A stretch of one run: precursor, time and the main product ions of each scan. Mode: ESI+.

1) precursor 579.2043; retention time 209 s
Ion m/z	abundance
501.194	100.00
189.055	15.49
502.193	14.77
229.085	9.70
79.023	7.56
193.819	7.23
281.114	7.06
205.049	6.70
264.120	6.31
275.131	6.06

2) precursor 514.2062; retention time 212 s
Ion m/z	abundance
151.039	100.00
425.161	61.13
178.065	53.37
455.174	50.29
303.126	45.87
177.059	45.75
437.159	39.89
163.040	24.72
497.186	20.83
261.115	18.81

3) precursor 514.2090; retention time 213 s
Ion m/z	abundance
151.040	100.00
425.157	57.62
177.057	49.49
455.175	38.33
178.064	33.01
261.115	30.15
231.103	28.78
303.126	27.66
273.115	25.90
497.182	21.68

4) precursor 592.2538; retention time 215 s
Ion m/z	abundance
233.046	100.00
301.109	47.22
275.129	25.54
218.021	22.00
219.066	15.50
234.051	9.03
245.046	8.86
233.080	7.80
217.013	6.96
215.034	5.62

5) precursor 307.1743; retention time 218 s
Ion m/z	abundance
307.173	100.00
219.124	25.61
192.099	23.12
205.105	22.77
220.126	19.37
130.064	18.68
237.101	18.52
191.090	17.60
235.079	16.09
202.050	15.58

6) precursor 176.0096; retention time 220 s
Ion m/z	abundance
95.009	100.00
86.004	29.47
125.010	26.66
116.003	20.40
104.016	17.53
97.004	12.55
127.005	9.79
126.016	7.13
76.994	5.80

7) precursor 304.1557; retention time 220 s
Ion m/z	abundance
91.055	100.00
212.240	35.40
304.158	23.57
92.053	18.47
172.994	15.44
175.061	14.69
189.051	12.06
274.118	12.01
204.013	10.75
236.068	10.57

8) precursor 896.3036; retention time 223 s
Ion m/z	abundance
546.176	100.00
545.179	98.44
545.679	63.04
546.675	53.08
425.102	48.78
333.128	44.60
547.174	28.10
297.151	24.72
427.101	23.97
361.105	20.51

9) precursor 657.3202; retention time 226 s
Ion m/z	abundance
351.137	100.00
333.126	92.87
291.118	47.22
639.309	27.39
305.133	16.63
363.101	16.08
353.132	14.27
345.091	13.61
334.130	12.23
352.139	11.30

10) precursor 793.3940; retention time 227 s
Ion m/z	abundance
437.194	100.00
379.189	67.63
438.198	22.20
380.193	13.18
381.195	3.08

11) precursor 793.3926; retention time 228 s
Ion m/z	abundance
437.194	100.00
379.189	57.91
438.198	20.29
380.192	10.34
419.186	3.56

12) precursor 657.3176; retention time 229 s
Ion m/z	abundance
333.127	100.00
291.112	78.03
351.136	76.56
345.090	58.15
303.077	53.52
639.319	33.98
363.100	27.20
657.325	26.93
335.123	19.73
305.132	14.22

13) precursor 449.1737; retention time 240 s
Ion m/z	abundance
403.167	100.00
404.174	39.31
431.166	21.95
259.089	16.70
343.148	13.95
197.096	12.12
325.171	9.57
371.147	9.41
273.105	8.89
195.116	8.28

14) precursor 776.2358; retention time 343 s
Ion m/z	abundance
299.063	100.00
225.042	73.54
355.070	71.58
371.105	39.67
285.008	33.35
223.063	25.95
359.026	21.34
445.118	20.95
91.058	18.31
356.074	16.97

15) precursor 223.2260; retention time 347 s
Ion m/z	abundance
150.137	100.00
206.203	47.66
91.056	45.75
149.131	38.62
94.073	36.60
122.103	29.81
92.057	25.54
107.088	23.80
110.103	23.36
161.140	19.53

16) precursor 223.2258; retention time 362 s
Ion m/z	abundance
150.136	100.00
149.133	95.07
93.073	60.89
122.104	42.41
206.198	33.64
124.121	27.51
135.119	19.59
163.151	17.53
107.089	17.15
92.057	17.00

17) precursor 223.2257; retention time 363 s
Ion m/z	abundance
150.138	100.00
206.201	47.41
106.074	40.99
108.089	34.50
149.133	33.74
91.051	26.59
223.225	25.44
93.070	24.74
109.103	24.04
92.059	23.16

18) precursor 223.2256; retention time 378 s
Ion m/z	abundance
150.136	100.00
91.054	52.15
149.135	51.42
121.101	27.86
82.072	25.12
206.200	18.84
94.077	18.80
109.107	17.76
108.092	13.81
123.116	13.48

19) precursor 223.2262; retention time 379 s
Ion m/z	abundance
150.137	100.00
149.133	75.73
206.200	73.97
107.087	30.96
94.072	29.69
93.071	28.17
135.115	23.73
108.094	22.57
95.044	20.00
106.056	19.52

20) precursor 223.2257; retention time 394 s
Ion m/z	abundance
150.136	100.00
149.136	56.35
93.072	53.52
122.105	39.82
94.073	34.94
206.197	31.25
107.085	27.86
108.087	26.49
105.044	23.49
119.065	23.05

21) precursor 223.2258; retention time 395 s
Ion m/z	abundance
150.138	100.00
206.202	50.39
149.133	39.43
94.077	35.96
91.055	33.35
93.073	33.35
108.090	29.61
107.086	28.56
82.073	28.25
106.050	12.83

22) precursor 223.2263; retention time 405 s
Ion m/z	abundance
150.135	100.00
149.130	68.21
206.197	54.20
81.070	42.38
79.054	36.28
91.052	32.30
92.060	26.25
93.070	25.07
135.117	22.01
106.071	21.51

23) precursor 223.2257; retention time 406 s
Ion m/z	abundance
150.136	100.00
149.131	68.95
136.123	31.10
107.085	29.61
206.202	26.46
108.090	21.79
124.121	21.40
93.073	19.30
105.044	19.25
205.201	17.97

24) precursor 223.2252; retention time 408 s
Ion m/z	abundance
150.135	100.00
149.132	55.03
107.087	31.64
206.195	29.79
122.107	21.68
93.068	18.18
105.047	16.58
106.072	15.59
110.106	15.33
95.086	14.33

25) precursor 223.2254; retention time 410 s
Ion m/z	abundance
150.136	100.00
149.133	70.80
107.085	44.53
91.055	44.26
82.073	37.67
108.087	30.44
135.119	23.50
105.043	23.39
93.071	21.45
92.060	19.23

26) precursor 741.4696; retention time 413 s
Ion m/z	abundance
663.462	100.00
495.270	74.37
607.398	60.01
551.334	41.77
439.206	40.31
664.465	31.96
383.143	30.93
496.274	18.53
608.400	18.21
552.338	15.77

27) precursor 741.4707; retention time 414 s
Ion m/z	abundance
663.461	100.00
495.267	89.79
607.398	63.87
439.209	52.44
551.334	49.85
383.145	31.52
664.466	28.91
496.274	25.76
327.081	20.14
608.400	18.60

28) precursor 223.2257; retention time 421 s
Ion m/z	abundance
150.137	100.00
108.092	56.20
93.069	41.67
149.133	35.99
79.054	31.76
206.200	26.83
136.123	24.89
223.226	22.28
92.057	20.84
91.058	19.07

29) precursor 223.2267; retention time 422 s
Ion m/z	abundance
150.138	100.00
149.132	66.21
79.055	24.73
92.060	22.79
94.078	21.81
121.102	21.61
105.040	18.31
91.055	16.75
106.049	16.75
109.097	16.71

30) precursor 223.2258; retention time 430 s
Ion m/z	abundance
150.135	100.00
107.085	82.03
149.132	72.51
92.057	41.16
121.101	37.60
205.192	34.86
94.074	30.57
93.070	27.25
122.104	26.34
91.053	25.63

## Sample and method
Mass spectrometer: Maxis II HD Bruker q-TOF
Preparation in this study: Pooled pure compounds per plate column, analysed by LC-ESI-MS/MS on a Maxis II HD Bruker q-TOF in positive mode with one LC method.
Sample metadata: run type: standard
Project: NIH NGC Natural Products 2406 Standards analyzed by untargeted LC-MS/MS in positive ionization mode - part 1
Keywords: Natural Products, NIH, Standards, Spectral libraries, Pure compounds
